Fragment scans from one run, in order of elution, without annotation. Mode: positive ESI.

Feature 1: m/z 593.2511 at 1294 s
# intense
533.233, 533.331, 534.260

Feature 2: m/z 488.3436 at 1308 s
# faint
95.083, 123.114, 201.156, 215.160, 221.178, 251.120, 251.170, 252.159, 279.233
# moderate
204.183, 233.151
# intense
203.178

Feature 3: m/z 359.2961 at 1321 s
# faint
68.058, 72.088, 82.077, 84.087, 96.088, 107.085, 114.133, 137.131, 249.264, 268.273, 285.272, 286.296, 342.320
# moderate
67.055, 69.068, 81.069, 83.086, 97.107, 99.114, 109.099, 111.116, 113.133, 123.115, 267.267, 341.303
# intense
71.086, 85.101, 95.086

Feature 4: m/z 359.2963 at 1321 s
# faint
57.070, 71.045, 72.090, 77.042, 82.067, 85.064, 111.115, 113.132, 124.115, 125.131, 127.147, 268.268, 285.290, 342.303
# moderate
67.054, 69.070, 81.069, 83.085, 97.101, 99.117, 123.118, 137.132, 267.265, 341.303
# intense
71.085, 85.101, 95.087, 109.100

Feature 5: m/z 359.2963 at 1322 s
# faint
57.068, 72.089, 82.072, 86.104, 89.058, 96.090, 111.079, 113.131, 125.130, 127.147, 137.136, 268.301, 342.289
# moderate
67.053, 69.071, 81.069, 83.085, 97.101, 99.117, 109.101, 111.116, 123.119, 267.265, 285.277, 341.302
# intense
71.085, 85.100, 95.085

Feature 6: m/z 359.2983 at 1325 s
# faint
57.071, 85.066, 86.105, 89.061, 98.105, 111.118, 127.143, 137.134, 155.182, 187.170, 233.225, 268.270, 303.283
# moderate
67.054, 69.068, 81.069, 83.084, 97.100, 99.115, 109.104, 113.131, 123.119, 267.271, 285.276, 341.295
# intense
71.085, 85.101, 95.086

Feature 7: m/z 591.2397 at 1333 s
# intense
259.197, 260.211, 313.271

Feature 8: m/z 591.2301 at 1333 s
# intense
139.045, 335.090, 519.410

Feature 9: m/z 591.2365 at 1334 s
# intense
189.168, 333.237

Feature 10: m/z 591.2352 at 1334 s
# intense
257.247, 258.133, 259.214, 531.240

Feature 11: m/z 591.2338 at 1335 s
# intense
198.178, 274.175, 313.274, 314.273, 333.247, 341.232, 531.270

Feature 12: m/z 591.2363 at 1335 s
# intense
134.109, 219.169, 259.195, 333.247, 514.311, 531.242

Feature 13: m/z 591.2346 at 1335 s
# intense
259.220, 467.846

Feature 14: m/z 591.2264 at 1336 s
# intense
147.112, 267.158, 313.267, 342.270

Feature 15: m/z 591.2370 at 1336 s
# intense
119.085, 333.237, 334.248, 515.296

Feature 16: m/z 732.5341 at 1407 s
# faint
81.070, 570.724, 572.523
# moderate
552.501, 553.501, 571.507
# intense
570.506

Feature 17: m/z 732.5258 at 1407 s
# faint
272.263, 344.273, 435.400, 531.420, 534.511, 535.482, 553.565, 570.784, 573.526, 730.592
# moderate
552.496, 553.495, 571.519, 572.495
# intense
570.509

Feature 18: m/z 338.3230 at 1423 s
# moderate
67.059, 71.085, 81.070, 83.048, 84.084, 85.100, 86.061, 86.097, 93.072, 95.083, 96.087, 97.064, 100.076, 109.104, 111.081, 111.116, 114.089, 121.100, 125.097, 128.106, 135.119, 142.118, 149.131, 163.155, 177.165
# intense
69.070, 83.086, 97.101

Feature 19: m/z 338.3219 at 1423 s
# faint
303.292
# moderate
71.084, 72.080, 79.057, 81.068, 85.101, 86.058, 93.073, 95.085, 100.075, 107.083, 109.101, 111.081, 111.117, 114.091, 121.101, 125.097, 125.130, 128.107, 135.115, 139.110, 142.128, 149.133, 156.140, 163.145
# intense
69.070, 83.085, 97.102

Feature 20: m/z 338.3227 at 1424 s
# moderate
67.054, 71.085, 72.083, 81.070, 85.101, 86.060, 93.068, 95.083, 97.064, 100.077, 107.086, 109.101, 111.082, 114.092, 121.101, 123.115, 125.094, 125.132, 128.107, 135.116, 142.118, 149.131, 163.145, 303.301
# intense
69.069, 83.085, 97.101, 111.116

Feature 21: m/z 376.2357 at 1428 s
# moderate
209.126, 276.178, 293.181
# intense
292.196, 302.188

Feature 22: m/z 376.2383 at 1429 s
# moderate
275.176, 293.200, 358.251
# intense
209.133, 292.202, 302.191

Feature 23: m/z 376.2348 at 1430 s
# moderate
208.138, 292.206, 293.185
# intense
302.192

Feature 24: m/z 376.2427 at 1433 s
# moderate
191.113, 208.158
# intense
209.124, 292.211, 293.186, 302.187

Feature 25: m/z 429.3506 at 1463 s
# moderate
393.354
# intense
97.103, 107.084, 149.132, 161.132, 211.147, 303.275, 411.358, 412.356

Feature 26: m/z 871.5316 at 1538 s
# intense
592.290, 593.232

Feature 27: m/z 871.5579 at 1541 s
# faint
593.260, 593.390, 594.239, 747.171
# intense
871.565

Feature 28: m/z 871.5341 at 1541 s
# intense
593.258

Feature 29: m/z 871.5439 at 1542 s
# intense
592.276, 593.272, 787.496

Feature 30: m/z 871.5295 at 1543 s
# intense
593.276, 593.329, 594.277, 735.153, 743.955

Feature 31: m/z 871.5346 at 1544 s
# intense
594.271, 712.717

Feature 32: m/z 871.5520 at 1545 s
# intense
592.352, 593.271

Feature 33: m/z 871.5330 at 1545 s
# faint
870.577
# intense
871.574

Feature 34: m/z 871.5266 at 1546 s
# moderate
592.247
# intense
326.188, 593.325

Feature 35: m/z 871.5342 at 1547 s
# moderate
592.253
# intense
593.289

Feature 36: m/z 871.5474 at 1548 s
# intense
593.278

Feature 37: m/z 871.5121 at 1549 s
# moderate
399.239, 594.271, 869.630
# intense
593.272

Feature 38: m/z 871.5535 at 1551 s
# intense
533.239, 593.294

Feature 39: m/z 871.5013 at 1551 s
# intense
593.274

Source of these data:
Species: Eremophila interstans
Mass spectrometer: micrOTOF-Q II
Study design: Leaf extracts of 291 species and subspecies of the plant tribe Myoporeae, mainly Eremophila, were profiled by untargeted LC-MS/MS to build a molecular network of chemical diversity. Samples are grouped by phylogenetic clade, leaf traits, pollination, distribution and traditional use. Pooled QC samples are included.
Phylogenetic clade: h
Setting: eremean
Material: leaf extract
Data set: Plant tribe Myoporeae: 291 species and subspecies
